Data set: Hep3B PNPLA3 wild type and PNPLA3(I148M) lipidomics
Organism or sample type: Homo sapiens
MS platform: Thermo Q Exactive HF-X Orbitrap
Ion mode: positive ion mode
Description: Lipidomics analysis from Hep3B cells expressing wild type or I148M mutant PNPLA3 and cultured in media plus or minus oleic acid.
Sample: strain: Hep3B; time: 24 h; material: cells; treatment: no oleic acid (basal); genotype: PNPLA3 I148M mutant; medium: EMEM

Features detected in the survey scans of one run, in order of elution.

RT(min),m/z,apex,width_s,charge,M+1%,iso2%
21.00,846.9491,9.2e5,5,-,-,-
21.00,1052.9178,8.0e5,10,-,-,-
21.00,832.7168,7.2e5,5,-,-,-
21.02,1659.5379,5.3e6,4,1,120,86
21.02,537.4872,2.3e6,5,1,38,-
21.02,1665.4951,1.5e6,4,-,-,-
21.02,394.3524,1.0e6,12,-,-,-
21.02,217.1045,1.0e6,11,-,-,-
21.03,859.7150,5.1e6,5,1,59,24
21.03,630.6183,1.8e6,5,1,61,-
21.03,914.8894,1.2e6,5,1,71,-
21.03,957.7923,8.7e5,5,-,-,-
21.03,723.5098,6.5e5,7,-,-,-
21.05,1032.8938,2.6e6,6,1,82,42
21.05,1001.7926,1.7e6,6,1,62,-
21.05,1036.8900,1.7e6,5,1,87,-
21.05,908.7751,8.5e5,4,-,-,-
21.05,211.1326,8.0e5,9,-,-,-
21.05,1077.9286,5.5e5,4,-,-,-
21.06,985.8193,5.3e6,5,1,73,27
21.06,968.8655,3.2e6,10,-,-,-
21.06,759.6725,2.1e6,24,-,-,-
21.06,719.6488,1.1e6,20,-,-,-
21.06,1051.9126,1.0e6,8,-,-,-
21.06,271.1514,9.8e5,5,-,-,-
21.06,679.6340,7.3e5,16,-,-,-
21.08,716.6334,5.1e6,4,-,-,-
21.08,975.7770,2.6e6,4,1,69,-
21.08,570.4576,1.8e6,25,-,-,-
21.08,994.8795,1.3e6,4,1,93,-
21.08,730.6592,1.1e6,19,-,-,-
21.08,504.0407,7.6e5,18,-,-,-
21.08,256.2633,6.4e5,5,-,-,-
21.08,313.1432,6.0e5,12,-,-,-
21.09,1010.8732,2.7e6,4,-,-,-
21.09,419.3152,1.8e6,24,-,-,-
21.09,996.8908,1.5e6,4,-,-,-
21.09,234.0971,1.1e6,4,-,-,-
21.09,1028.9162,9.5e5,11,-,-,-
21.11,951.7766,4.7e6,4,1,60,27
21.11,969.8664,3.0e6,9,-,-,-
21.11,972.8959,3.0e6,4,1,55,-
21.11,604.6025,1.8e6,4,-,-,-
21.11,707.6055,1.3e6,18,-,-,-
21.11,600.4678,1.2e6,20,-,-,-
21.11,468.3894,9.3e5,5,-,-,-
21.12,1843.6608,4.9e6,4,1,110,80
21.12,896.9336,4.2e6,5,-,-,-
21.12,912.8390,4.1e6,7,1,65,-
21.12,665.5983,4.0e6,56,-,-,-
21.12,944.8544,3.0e6,19,-,-,-
21.12,897.9228,2.5e6,4,-,-,-
21.12,666.6576,2.2e6,59,-,-,-
21.12,967.8796,2.1e6,49,-,-,-
21.12,704.6300,1.8e6,23,-,-,-
21.12,1841.6424,1.5e6,4,1,118,-
21.12,438.3786,1.2e6,22,-,-,-
21.12,857.7538,9.3e5,4,-,-,-
21.12,713.6553,9.3e5,19,-,-,-
21.12,232.7078,9.1e5,4,-,-,-
21.14,925.7625,7.1e6,5,1,79,35
21.14,946.8761,5.6e6,5,1,69,-
21.14,945.8619,3.2e6,5,-,-,-
21.15,905.9173,5.4e6,3,-,-,-
21.15,683.6079,4.8e6,26,1,51,-
21.15,1796.5815,4.5e6,4,1,133,88
21.15,226.2036,2.2e6,5,-,-,-
21.15,226.2104,1.9e6,4,-,-,-
21.15,226.4545,1.8e6,4,-,-,-
21.15,226.4608,1.4e6,5,-,-,-
21.15,282.2789,1.2e6,21,-,-,-
21.17,1770.5668,3.5e6,5,1,153,98
21.18,886.4781,4.0e6,6,-,-,-
21.18,214.4474,3.9e6,6,-,-,-
21.19,214.4444,3.8e6,12,-,-,-
21.19,219.7066,3.2e6,5,-,-,-
21.19,887.4989,2.4e6,7,-,-,-
21.19,219.9570,1.7e6,5,-,-,-
21.19,302.7928,1.5e6,11,-,-,-
21.21,1744.5524,6.5e6,4,1,110,76
21.21,219.6998,3.6e6,5,-,-,-
21.21,1886.7424,3.0e6,4,-,-,-
21.21,219.9508,1.9e6,5,-,-,-
21.21,1507.3406,1.4e6,6,-,-,-
21.22,640.6031,3.2e6,8,-,-,-
21.22,703.6547,1.3e6,28,-,-,-
21.22,496.4207,1.1e6,75,-,-,-
21.24,1719.5448,6.5e6,4,1,55,-
21.24,1475.3698,4.2e6,5,1,130,75
21.24,702.5364,1.2e6,58,-,-,-
21.25,1692.5204,5.3e6,4,1,124,-
21.25,846.5564,2.8e6,5,-,-,-
21.25,213.2023,2.6e6,5,-,-,-
21.25,213.1960,2.5e6,5,-,-,-
21.25,556.4417,1.1e6,227,-,-,-
21.27,860.1273,4.4e6,5,-,-,-
21.27,861.1456,2.5e6,5,-,-,-
21.27,964.9211,1.7e6,5,-,-,-
21.27,608.5694,1.3e6,5,-,-,-
21.28,1237.1557,5.9e6,5,1,94,38
21.28,1315.2030,4.0e6,6,1,94,-
21.28,845.5646,4.0e6,5,-,-,-
21.28,1449.3535,3.4e6,4,1,143,63
21.28,614.4838,1.9e6,252,-,-,-
21.28,641.6042,1.5e6,9,-,-,-
21.28,1455.3122,1.3e6,4,-,-,-
21.28,644.4937,1.1e6,5,-,-,-
21.28,994.8792,1.1e6,6,-,-,-
21.28,229.1950,9.1e5,5,-,-,-
21.28,219.2105,8.0e5,5,-,-,-
21.30,1859.7262,3.2e6,5,1,141,-
21.30,257.2262,2.1e6,5,-,-,-
21.30,671.5738,2.0e6,4,-,-,-
21.30,1833.7085,2.0e6,5,1,164,98
21.30,910.7925,1.9e6,4,-,-,-
21.30,247.2419,1.2e6,4,-,-,-
21.30,1865.6847,1.2e6,4,-,-,-
21.30,203.1793,1.1e6,4,-,-,-
21.30,201.1637,5.5e5,4,-,-,-
21.31,1289.1882,6.1e6,7,1,94,55
21.31,614.5868,4.5e6,4,1,54,-
21.31,1194.1135,3.3e6,4,1,76,42
21.31,243.2107,2.2e6,4,-,-,-
21.31,1812.6453,1.8e6,4,1,132,-
21.31,1216.0965,1.8e6,4,-,-,-
21.31,824.7693,1.5e6,15,1,62,-
21.31,215.1794,1.4e6,4,-,-,-
21.31,259.2418,1.2e6,4,-,-,-
21.31,233.2263,1.1e6,4,-,-,-
21.31,1885.7421,1.1e6,4,-,-,-
21.31,1268.1287,1.0e6,5,1,89,-
21.31,960.8615,8.8e5,4,-,-,-
21.31,367.2844,8.3e5,4,-,-,-
21.31,273.2573,7.4e5,4,-,-,-
21.31,403.2324,7.0e5,24,-,-,-
21.31,261.2577,7.0e5,4,-,-,-
21.31,743.6411,5.6e5,19,-,-,-
21.31,527.4350,5.2e5,15,-,-,-
21.33,968.8643,2.5e6,4,1,70,-
21.33,1341.2190,1.9e6,6,1,91,46
21.33,697.5893,1.6e6,5,1,62,-
21.33,600.4680,9.8e5,224,-,-,-
21.33,273.1847,9.1e5,25,-,-,-
21.33,1294.1431,8.1e5,4,-,-,-
21.33,724.5137,5.4e5,6,-,-,-
21.34,383.3669,2.3e6,5,1,22,-
21.34,954.8482,1.9e6,5,1,60,-
21.34,949.8180,1.5e6,4,-,-,-
21.34,850.7847,1.3e6,23,1,70,-
21.34,744.6660,1.2e6,4,-,-,-
21.34,1252.1760,1.1e6,4,-,-,-
21.34,1000.8967,9.4e5,13,1,71,-
21.34,987.8334,8.6e5,7,1,78,-
21.34,468.3895,7.7e5,118,-,-,-
21.34,246.2426,5.8e5,7,-,-,-
21.36,723.6013,6.5e6,55,1,46,13
21.36,1032.8949,3.0e6,5,1,85,-
21.36,383.3306,1.6e6,5,-,-,-
21.36,876.8017,1.4e6,19,-,-,-
21.36,645.5818,8.9e5,4,-,-,-
21.36,1303.2027,7.1e5,8,1,83,-
21.37,890.8176,3.1e6,4,1,65,-
21.37,974.8734,3.1e6,5,1,76,31
21.37,939.7780,2.4e6,5,1,61,24
21.37,935.8034,2.2e6,5,1,59,25
21.37,961.8181,1.9e6,6,1,65,-
21.37,658.5100,1.4e6,224,-,-,-
21.37,963.9057,1.3e6,18,-,-,-
21.37,1367.2354,1.3e6,6,1,101,76
21.37,902.8180,1.2e6,19,1,63,-
21.37,234.0972,9.7e5,13,-,-,-
21.37,713.6555,9.0e5,18,-,-,-
21.37,1393.2497,8.0e5,4,1,82,-
21.37,1567.4298,7.8e5,5,1,80,-
21.37,708.6091,7.5e5,17,-,-,-
21.37,951.7764,6.9e5,4,-,-,-
21.37,617.5502,6.5e5,4,-,-,-
21.37,1330.2233,5.1e5,8,-,-,-
21.37,776.5735,5.0e5,10,-,-,-
21.37,667.6597,5.0e5,4,-,-,-
21.39,862.8209,1.4e6,4,1,54,-
21.39,739.5750,7.0e5,12,-,-,-
21.39,1011.8359,5.9e5,6,-,-,-
21.40,619.5658,3.2e6,7,1,55,-
21.40,864.8001,2.2e6,5,1,65,-
21.40,942.8487,1.9e6,5,1,71,-
21.40,1793.6428,7.5e5,4,1,138,95
21.40,1004.9581,4.9e5,4,-,-,-
21.42,948.8580,6.4e6,5,1,65,25
21.42,913.7623,4.8e6,5,1,52,24
21.42,591.5346,2.5e6,6,1,47,-
21.42,1767.6334,1.8e6,4,1,91,72
21.42,271.1515,1.0e6,16,-,-,-
21.42,1329.2208,6.3e5,8,-,-,-
21.42,223.2041,5.3e5,5,-,-,-
21.42,571.4607,5.1e5,12,-,-,-
21.43,836.8062,2.3e6,5,1,74,-
21.43,563.5394,1.2e6,5,-,-,-
21.43,760.5832,1.1e6,25,-,-,-
21.43,885.0896,7.2e5,5,-,-,-
21.43,546.2848,6.9e5,22,-,-,-
21.43,1060.9264,6.9e5,7,1,76,-
21.43,900.6831,6.0e5,5,-,-,-
21.43,664.6432,4.9e5,19,-,-,-
21.45,1034.9103,4.2e6,10,1,69,34
21.45,970.8793,3.0e6,14,1,77,-
21.45,1741.6146,9.3e5,4,1,90,-
21.45,352.2457,8.8e5,145,-,-,-
21.45,877.8049,8.5e5,23,-,-,-
21.45,1013.8480,8.5e5,8,1,60,-
21.45,1305.2126,5.1e5,5,-,-,-
21.46,593.5500,4.2e6,5,1,48,-
21.46,922.8425,3.7e6,4,1,64,19
21.46,565.5187,2.7e6,5,1,44,-
21.46,887.7469,2.6e6,4,1,57,-
21.46,1265.1874,2.1e6,5,1,89,42
21.46,756.6646,8.8e5,5,-,-,-
21.46,672.5260,7.0e5,24,-,-,-
21.46,1279.2003,6.9e5,5,-,-,-
21.46,381.3517,5.1e5,6,-,-,-
21.48,654.6181,5.1e6,5,1,41,-
21.48,980.8640,4.3e6,5,1,72,-
21.48,1929.7976,9.7e5,4,-,-,-
21.48,810.7904,9.4e5,4,1,70,-
21.48,1317.2177,8.7e5,6,1,129,-
21.49,1593.4478,1.4e6,4,1,97,80
21.49,285.2423,6.0e5,24,-,-,-
21.51,1387.2083,1.2e6,4,-,-,-
21.51,996.8944,1.0e6,12,1,85,57
21.51,680.6362,9.7e5,12,-,-,-
21.51,201.1637,7.4e5,5,-,-,-
21.51,217.1950,6.4e5,6,-,-,-
21.51,371.4356,5.5e5,5,-,-,-
21.52,765.5938,3.1e6,5,1,53,-
21.52,727.6385,2.5e6,5,1,55,-
21.52,800.6900,2.1e6,5,1,51,-
21.52,1476.2440,1.7e6,4,1,132,60
21.52,243.2107,1.6e6,5,-,-,-
21.52,257.2263,1.4e6,6,-,-,-
21.52,287.2730,1.3e6,5,-,-,-
21.52,632.6341,1.2e6,4,-,-,-
21.52,215.1795,1.1e6,6,-,-,-
21.52,259.2419,1.0e6,5,-,-,-
21.52,273.2575,9.8e5,6,-,-,-
21.52,229.1951,8.7e5,5,-,-,-
21.52,1407.2641,8.5e5,5,1,137,97
21.52,247.2418,8.3e5,6,-,-,-
21.52,633.6366,7.9e5,3,-,-,-
21.52,233.2263,6.8e5,5,-,-,-
21.52,203.1793,6.7e5,5,-,-,-
21.52,313.2887,5.5e5,5,-,-,-
21.52,916.9063,5.2e5,4,-,-,-
21.52,261.2574,4.9e5,5,-,-,-
21.54,963.8344,3.9e6,5,1,74,26
21.54,657.5929,3.2e6,283,-,-,-
21.54,1685.5109,1.9e6,5,1,108,81
21.54,1014.9045,1.5e6,6,1,87,-
21.54,979.8074,1.3e6,6,1,62,-
21.54,738.7605,7.7e5,4,-,-,-
21.54,790.5886,5.7e5,16,-,-,-
21.54,367.2847,5.5e5,5,-,-,-
21.54,219.2105,5.3e5,5,-,-,-
21.55,1659.4948,5.0e6,4,1,132,71
21.55,659.5971,4.5e6,5,1,44,-
21.55,1498.3148,2.2e6,4,1,65,-
21.55,282.2790,1.1e6,224,-,-,-
21.55,1873.7109,9.0e5,7,1,166,82
21.55,537.5350,8.9e5,11,-,-,-
21.55,679.6340,8.1e5,23,-,-,-
21.55,204.0978,6.8e5,17,-,-,-
21.57,953.7928,6.0e6,5,1,66,28
21.57,986.8973,3.6e6,13,1,35,-
21.57,974.9109,3.3e6,6,1,61,24
21.57,570.4575,1.6e6,226,-,-,-
21.57,482.4051,1.6e6,92,-,-,-
21.57,1355.2347,1.4e6,4,1,125,59
21.57,941.2512,1.2e6,5,1,84,-
21.57,732.5494,8.2e5,25,-,-,-
21.57,1079.9458,7.8e5,22,-,-,-
21.57,688.5209,7.4e5,23,-,-,-
21.57,1434.2851,5.5e5,4,-,-,-
21.57,233.4686,5.3e5,4,-,-,-
21.58,1847.6940,3.4e6,6,1,138,87
21.58,631.5648,2.2e6,4,1,38,-
21.58,1633.4839,1.3e6,4,1,119,-
21.58,924.5872,1.2e6,5,1,69,-
21.58,1027.9114,1.2e6,223,-,-,-
21.58,233.2115,8.0e5,6,-,-,-
21.58,549.4875,7.4e5,9,-,-,-
21.58,233.2181,6.2e5,6,-,-,-
21.58,399.2504,5.6e5,18,-,-,-
21.60,661.6115,1.1e6,11,-,-,-
21.60,603.5345,1.1e6,9,-,-,-
21.60,706.6476,7.1e5,4,-,-,-
21.60,226.9514,6.9e5,22,-,-,-
21.60,688.6346,6.2e5,10,-,-,-
21.60,420.3324,6.0e5,22,-,-,-
21.61,1821.6787,6.6e6,5,1,130,90
21.61,914.8882,2.4e6,6,-,-,-
21.61,898.9133,2.2e6,6,-,-,-
21.61,1827.6381,1.1e6,4,-,-,-
21.61,1018.9754,8.3e5,5,-,-,-
21.61,504.0407,8.0e5,9,-,-,-
21.61,681.5954,7.1e5,12,-,-,-
21.61,279.2316,5.3e5,22,-,-,-
21.63,927.7770,7.1e6,6,1,73,35
21.63,948.8942,4.5e6,6,1,64,20
21.63,899.9043,1.5e6,6,-,-,-
21.63,512.3005,9.0e5,22,-,-,-
21.63,743.6777,7.3e5,25,-,-,-
21.63,659.5137,5.4e5,23,-,-,-
21.64,577.5187,5.0e6,5,1,39,-
21.64,1800.6174,1.5e6,4,1,154,95
21.64,707.6054,1.3e6,30,-,-,-
21.64,226.7145,1.2e6,5,-,-,-
21.64,226.7076,1.1e6,6,-,-,-
21.64,746.5627,9.4e5,65,-,-,-
21.64,226.9649,7.0e5,5,-,-,-
21.64,1080.9475,6.5e5,19,-,-,-
21.64,226.9586,6.4e5,5,-,-,-
21.66,665.6548,3.9e6,91,-,-,-
21.66,746.6574,3.9e6,14,-,-,-
21.66,1775.6053,2.1e6,4,-,-,-
21.66,384.3257,1.4e6,12,-,-,-
21.66,717.6137,9.8e5,14,1,56,-
21.66,211.1327,8.9e5,7,-,-,-
21.66,628.4994,8.3e5,181,-,-,-
21.66,1036.9220,8.3e5,5,-,-,-
21.66,1053.9274,5.6e5,19,-,-,-
21.67,901.7625,6.5e6,5,1,61,25
21.67,922.8755,4.2e6,5,1,61,-
21.67,1746.6426,4.0e6,4,-,-,-
21.67,888.5264,1.9e6,5,-,-,-
21.67,658.5957,1.8e6,27,-,-,-
21.67,730.6609,1.3e6,40,-,-,-
21.67,452.3944,9.8e5,87,-,-,-
21.67,220.2103,9.2e5,4,-,-,-
21.67,713.6546,7.1e5,4,-,-,-
21.67,290.2687,6.8e5,32,-,-,-
21.67,350.3260,5.8e5,6,-,-,-
21.68,551.5033,5.1e6,5,1,40,-
21.68,1010.9107,3.8e6,6,1,78,-
21.68,1544.4358,1.4e6,4,-,-,-
21.68,220.2039,1.1e6,4,-,-,-
21.68,231.0931,5.6e5,5,-,-,-
21.70,1338.2728,3.7e6,5,1,109,40
21.70,758.6808,3.4e6,6,-,-,-
21.70,383.3670,2.8e6,5,-,-,-
21.70,1353.2969,1.9e6,7,-,-,-
21.70,663.6082,1.5e6,5,-,-,-
21.70,731.7035,9.4e5,6,-,-,-
21.70,686.6568,5.3e5,4,-,-,-
21.72,1316.2947,4.9e6,5,1,89,-
21.72,1301.2650,3.6e6,5,-,-,-
21.72,680.6337,2.6e6,5,-,-,-
21.72,759.6726,2.4e6,225,-,-,-
21.72,658.6514,1.5e6,4,-,-,-
21.72,702.6885,9.5e5,4,-,-,-
21.72,740.7055,5.7e5,14,-,-,-
21.73,972.8952,5.9e6,8,1,68,-
21.73,674.6714,5.4e6,4,-,-,-
21.73,1331.2285,2.2e6,7,1,106,-
21.73,214.4478,2.1e6,15,-,-,-
21.73,220.5433,1.1e6,4,-,-,-
21.73,220.4320,9.1e5,4,-,-,-
21.73,1340.5092,7.7e5,4,-,-,-
21.75,259.2419,6.9e6,6,1,27,-
21.75,273.2574,5.2e6,6,1,19,-
21.75,367.2853,4.7e6,5,-,-,-
21.75,233.2263,4.6e6,6,1,24,-
21.75,371.4350,4.6e6,5,-,-,-
21.75,219.2107,4.1e6,6,1,16,-
21.75,201.1638,3.9e6,6,1,20,-
21.75,313.2888,3.0e6,6,1,33,-
21.75,299.2732,1.8e6,6,1,26,-
21.75,1352.2933,1.8e6,8,-,-,-
21.75,255.2105,1.6e6,7,-,-,-
21.75,368.2801,1.6e6,6,-,-,-
21.75,372.4469,1.5e6,4,-,-,-
21.75,235.2420,1.2e6,6,-,-,-
21.75,207.2106,1.2e6,5,-,-,-
21.75,219.6492,1.0e6,4,-,-,-
21.75,241.1949,9.4e5,4,-,-,-
21.75,509.4750,7.3e5,6,-,-,-
21.76,203.1794,5.7e6,6,1,12,-
21.76,229.1951,5.1e6,6,1,20,-
21.76,247.2419,4.7e6,6,1,26,-
21.76,217.1951,3.2e6,6,-,-,-
21.76,261.2574,3.0e6,5,1,22,-
21.76,205.1950,2.3e6,6,-,-,-
21.76,285.2575,2.3e6,6,-,-,-
21.76,651.6071,1.9e6,5,1,56,-
21.76,245.2263,1.9e6,7,-,-,-
21.76,219.7605,1.7e6,4,-,-,-
21.76,327.3043,1.6e6,6,-,-,-
21.76,221.2262,1.6e6,6,-,-,-
21.76,386.3776,1.5e6,6,-,-,-
21.76,271.2418,1.2e6,6,-,-,-
21.76,231.2107,1.1e6,6,-,-,-
21.76,219.8722,8.8e5,5,-,-,-
